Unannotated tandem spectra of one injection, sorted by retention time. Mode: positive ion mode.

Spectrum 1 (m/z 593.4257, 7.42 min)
strong (>30%): 199.1694 171.1376
medium (5-30%): 200.1702 172.1420
weak (<5%): 361.2550 593.4223 133.0841 317.2303 145.0854 443.3356 201.1701 215.1682 289.2021 531.3839 469.1921 289.2334 253.1485 487.3615 315.2251 87.0431 318.2439 240.1528 316.2030 427.3358 467.2617 172.2182 319.2052 488.3594 316.6867

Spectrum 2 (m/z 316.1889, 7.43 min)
strong (>30%): 307.1082 316.1909 171.1362 167.0679 264.0902 176.0695 189.0481 199.1598
medium (5-30%): 219.0517 96.0924 263.0687 293.0869 172.1396 207.0508 279.9592 277.0913 310.0928

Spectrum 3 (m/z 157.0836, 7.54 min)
strong (>30%): 157.0845
medium (5-30%): 115.9672
weak (<5%): 102.9442

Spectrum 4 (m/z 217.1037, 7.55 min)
strong (>30%): 217.1009
medium (5-30%): 157.9571 135.9255

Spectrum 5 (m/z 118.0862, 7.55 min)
strong (>30%): 118.0893

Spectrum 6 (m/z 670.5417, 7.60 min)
strong (>30%): 670.5401 653.5264 654.5191 149.1151 667.1916
medium (5-30%): 203.1644 311.2964 283.2649 413.1304 255.2325 275.2278 587.3400 281.2391 89.0619 293.2367 433.3661 351.2938 131.1038 244.9403 347.2794 506.3441 420.3283 131.1384 133.1089 366.3409 630.3896 491.2324 668.0266 229.0570 668.5361 520.3521 415.2241 652.5426 155.0562 412.9141 402.3122

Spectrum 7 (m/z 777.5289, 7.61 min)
strong (>30%): 777.5326
weak (<5%): 775.5317 552.3326 775.4735 774.6218 309.2792 283.2603 511.2879 340.3362 487.3168 672.3733 240.9080 759.5988 494.0066 177.1370 771.0690 733.0099 757.5674 177.1185 521.3517 493.2724 339.3260 469.1967 761.1180 376.3269 494.2839 287.1822 395.2183 497.3432 591.7102 743.6072 734.8264 337.1045 774.5731 437.2780 733.5092

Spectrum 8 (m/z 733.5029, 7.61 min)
strong (>30%): 733.5058
medium (5-30%): 731.4896
weak (<5%): 239.1493 197.0732 312.3008 698.7669 591.5964 341.2733 509.3130 449.2428 199.1680 533.1764 147.0906 531.3413 730.5766 146.1069 724.4752 151.0989 606.1293 465.6654 233.1740 349.1630 580.1360 729.4992 730.5239 493.3105 334.1443 449.3581 480.7015 446.1830 553.2856 731.3828 699.5361 676.4905

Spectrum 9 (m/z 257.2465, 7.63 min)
strong (>30%): 257.2438
medium (5-30%): 126.0446 148.0829 196.1838 85.1003 251.9056 237.8876 116.9688 227.0355 210.8832 228.9255 220.1937 239.2333 239.1409 215.0221

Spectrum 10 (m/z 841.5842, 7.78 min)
strong (>30%): 199.1695
medium (5-30%): 838.5895 200.1715 133.0855 837.6240 839.5931
weak (<5%): 234.1470 221.1432 588.3233 177.1091 331.2533 725.4032 775.5640 171.1346 741.8170 243.1956 420.7966 151.1628 457.7073 295.1795 609.4635 141.0922 283.2596 496.7399 797.4765 538.4001 330.8604 311.1032 283.1526 793.4818 189.1150 337.1192 233.0483 285.2188 839.8926 296.1847

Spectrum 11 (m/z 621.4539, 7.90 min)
strong (>30%): 199.1696
medium (5-30%): 618.4603 200.1690 311.2992
weak (<5%): 515.3934 619.4682 273.2041 361.2575 229.0435 428.3345 467.8067 395.3534 405.2653 374.9628 425.9741 485.3234 101.0563 190.1111 228.1986 299.2099 133.0823 557.3971 609.5018 354.2516 603.4647 318.2379 263.0841 317.2243 455.3405 569.3222 305.2838 305.2266 383.2454 472.3174 516.3986 240.2233

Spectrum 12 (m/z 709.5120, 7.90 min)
strong (>30%): 199.1692
medium (5-30%): 706.5020 200.1716 175.1358 311.2957 409.1029 643.4355 233.0306 603.2922 570.0411 273.1959 588.7856 251.1638 228.0295 133.0869 664.6627 551.3032 177.0845 647.4764 367.3615 201.1708 594.3633 698.6303 427.3283 705.3099 397.2386 410.2874 707.3854 707.5669
weak (<5%): 523.2436 599.4067 677.3647 691.6983 604.8741 705.5091 184.2173

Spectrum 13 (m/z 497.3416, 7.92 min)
strong (>30%): 497.3423
medium (5-30%): 480.4374 409.8102 241.1441 219.0518 302.9959 495.8190
weak (<5%): 287.1553 162.9065 494.3188 437.3223 274.8708 438.3063 362.9391 222.0107

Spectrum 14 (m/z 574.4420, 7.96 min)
strong (>30%): 574.4453 258.1661
medium (5-30%): 402.3308 199.1705 403.3317 259.1749
weak (<5%): 192.1436 571.4137 172.1330 164.1060 184.1273 400.8408 288.1815 260.1711 316.3091 168.1388 229.1684 223.1568 571.3648 87.0422 337.2057 438.0560 185.1407 182.1534 333.2736 317.2304 224.1623 446.3329 117.9583 328.8429 528.6979 308.2600 539.5137 248.8448 121.0950 556.0040

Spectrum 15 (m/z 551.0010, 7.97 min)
strong (>30%): 528.0158 171.1375 527.9831 257.9157 295.2794 302.8553 497.5115 379.6888 129.0546 516.7941 311.2931 516.8713 536.9895 411.9341 119.9593 412.7975 240.9927 219.1027 525.9395 190.9066 544.9749
medium (5-30%): 533.4158 549.3233 502.8200 538.0057 549.2607 384.7314 491.3318 395.7130 226.9064

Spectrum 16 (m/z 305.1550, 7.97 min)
strong (>30%): 305.1582
medium (5-30%): 281.9015 184.8847 303.1789 286.0965 238.9051 303.2501 282.9172 262.9140 228.8614 249.1196
weak (<5%): 280.9092 78.9188

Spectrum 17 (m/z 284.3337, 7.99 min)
strong (>30%): 284.3298 214.8803
medium (5-30%): 261.9019 259.8900 80.9461 216.9065 280.9016 241.9327

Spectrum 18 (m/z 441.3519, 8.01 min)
strong (>30%): 441.3491
medium (5-30%): 185.8859 311.3046 162.9101 384.7614 184.8868 439.3359 184.8657 316.8739 270.1873 439.3254 366.6897
weak (<5%): 284.8068

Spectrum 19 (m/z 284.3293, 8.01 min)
strong (>30%): 284.3320
medium (5-30%): 261.8908 250.2258 189.0774 248.0648 262.9005 228.8983 248.8919

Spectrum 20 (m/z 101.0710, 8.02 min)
strong (>30%): 101.0711
medium (5-30%): 98.0082

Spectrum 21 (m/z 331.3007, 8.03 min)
strong (>30%): 331.3030 219.0344
medium (5-30%): 128.0952 313.3053 271.9662 314.8887 314.2949 314.9858 313.2461 329.1870 295.2854

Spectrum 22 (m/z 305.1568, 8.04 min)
strong (>30%): 305.1549
medium (5-30%): 283.8986 303.1375 235.8949 256.9159
weak (<5%): 280.8652 221.9499 279.9000 244.8851

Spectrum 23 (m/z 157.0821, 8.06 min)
strong (>30%): 157.0832
medium (5-30%): 115.9630 110.0685 133.9722

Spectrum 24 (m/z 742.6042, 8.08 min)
strong (>30%): 742.6008 311.2897 740.5437
medium (5-30%): 199.1667 347.2812 464.3731 217.1797 420.3398 697.5116 348.2832 344.9676 133.0828 725.6453 309.2773 472.3746 740.7288 612.7115 283.2590 344.8112 727.5950 369.7310 493.3898 458.7117 509.4121 694.9791 726.5867 163.1316 544.3980 725.5878 284.1190 241.2130 203.1619 521.3914 533.3212 339.3223 707.5799

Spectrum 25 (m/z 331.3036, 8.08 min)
strong (>30%): 331.3008 313.2883 117.0744
medium (5-30%): 75.0285 299.6786 95.0234 182.9177 312.8790 296.2849 144.9783 314.2902 276.2709 295.2757 231.8793 160.9079

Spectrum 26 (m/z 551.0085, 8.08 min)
strong (>30%): 527.9869 537.0029 538.9979 540.7770 480.9788 133.9736 549.5036 528.0181 539.4967 515.4081 166.0272 540.4928 537.9823 528.1506 115.9637 176.9971 502.8792 111.1133 201.0721 204.8952 191.1811 535.4195 391.1814 481.4950 524.9633 326.9819 478.7124 467.7137 490.7989
medium (5-30%): 516.7709 548.3986 549.3585 533.1296 407.6613 539.5690

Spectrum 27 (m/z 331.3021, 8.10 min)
strong (>30%): 331.2986 313.2930
medium (5-30%): 303.8291 113.0254 201.0895 201.8659 95.0161 232.1802 315.2930 251.2671 328.8765 329.1941 158.9605 329.1566 145.0991

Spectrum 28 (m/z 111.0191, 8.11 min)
strong (>30%): 88.0263

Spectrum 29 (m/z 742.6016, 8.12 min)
strong (>30%): 742.5964 725.5833 199.1672
medium (5-30%): 311.2912 131.1042 203.1584 145.1225 726.5729 307.2437 558.0240 221.1383 235.1926 365.2934 93.0694 214.8907 311.1164 171.1409 439.7510 177.1132 241.2206 293.2319 289.2173 327.1646 420.3335 491.4041 509.4159 727.5797 347.2867 349.2510 492.3902 286.8273 591.3654 635.5019 704.6275 739.6375 720.5028

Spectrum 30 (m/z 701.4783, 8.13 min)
strong (>30%): 701.4796
weak (<5%): 312.2953 698.5162 464.7299 238.1383 209.1423 358.0291 311.2935 513.3496 631.9526 698.5620 503.3207 502.8136 586.6271 570.7104 584.6332 574.8209 515.4283 564.5034 566.3731 640.3468 596.3253 560.2158 394.2692 655.3862 529.3246 311.0322 530.3286 699.5270 188.8611 369.8030 694.2308

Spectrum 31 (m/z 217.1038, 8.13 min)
strong (>30%): 217.1020
medium (5-30%): 80.9521 82.9482 199.0366 170.9615

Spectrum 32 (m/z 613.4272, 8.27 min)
strong (>30%): 613.4229 221.1425
medium (5-30%): 469.1611 425.2616 253.2174 611.9060 121.0998 544.8232 357.1687 611.3800 302.8166 441.2892 570.8505 611.2151 509.7399 263.9333 291.8886 392.7607 596.5251 598.5383 541.3195 595.2000
weak (<5%): 598.0127 598.4853

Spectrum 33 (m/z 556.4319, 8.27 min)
strong (>30%): 184.8911 553.4233 308.2261 554.3703 149.1326 147.1134 507.7682 371.1094 278.2544 334.2653 342.8000 553.8710
medium (5-30%): 227.1096 398.8791 309.2896 93.0750 223.1894 227.1995 236.1045 222.1865 364.2782 446.7767 488.6776 527.4014 88.0093 248.7904 501.3493 309.6866

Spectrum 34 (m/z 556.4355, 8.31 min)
strong (>30%): 556.4368
medium (5-30%): 308.2218 334.2748
weak (<5%): 107.0858 110.0994 532.1105 79.0523 365.2861 525.4119 123.1016 190.9022 455.8292 95.0838 149.1297 91.0567 119.0858 178.8802 441.3410 133.0862 236.2030 353.7969 210.1532 338.2276 335.2986 299.0437 404.7391 463.2497 234.1505 502.6650 278.2085 241.1566 302.0597 309.2254 528.7120 546.1788 360.7816

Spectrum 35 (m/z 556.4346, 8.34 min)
strong (>30%): 556.4392 531.6672 195.1540 240.1675 370.7925 179.1377 261.2629 332.1541 554.3570 155.0642 553.6435
medium (5-30%): 257.0367 521.2278 309.1882 439.4252 313.1664 554.3162 178.0580 511.7530 496.6992 448.3026 404.3382 335.9818 389.3438

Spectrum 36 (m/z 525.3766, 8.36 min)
strong (>30%): 525.3766
medium (5-30%): 462.7562 507.4318 90.9755 308.2938 197.0399 190.9029 269.2807 301.2143 322.8737 218.8902 523.5975 180.9177
weak (<5%): 393.2940 497.6944 314.2218 489.6914 217.2369

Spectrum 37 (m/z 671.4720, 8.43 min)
strong (>30%): 671.4702
medium (5-30%): 311.2987 101.0818 616.6697 649.2255 199.1642 177.1119 246.9908
weak (<5%): 185.1116 226.9566 265.2502 276.9917 339.3265 495.3062 669.7656 422.3730 443.2743 455.7308 668.5163 323.0825 309.2754 614.3368 669.4144 513.7133 471.1749 472.2892 528.3561 651.4734 462.6935 472.3546 669.9131 325.1402

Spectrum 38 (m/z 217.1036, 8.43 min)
strong (>30%): 217.1017
medium (5-30%): 91.0548 99.9341

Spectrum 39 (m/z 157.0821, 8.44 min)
strong (>30%): 157.0824
medium (5-30%): 133.9686 117.9593

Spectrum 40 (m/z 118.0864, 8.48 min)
strong (>30%): 118.0861

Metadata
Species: Homo sapiens
MS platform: maXis
Study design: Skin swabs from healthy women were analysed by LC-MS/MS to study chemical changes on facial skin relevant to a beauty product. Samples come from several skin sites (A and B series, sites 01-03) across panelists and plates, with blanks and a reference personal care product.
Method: C18 reverse phase, ESI positive, maXis
Extract: ethanol-water 1:1
Material: facial skin swab
Clinical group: healthy
Dataset: Shiseido skin samples
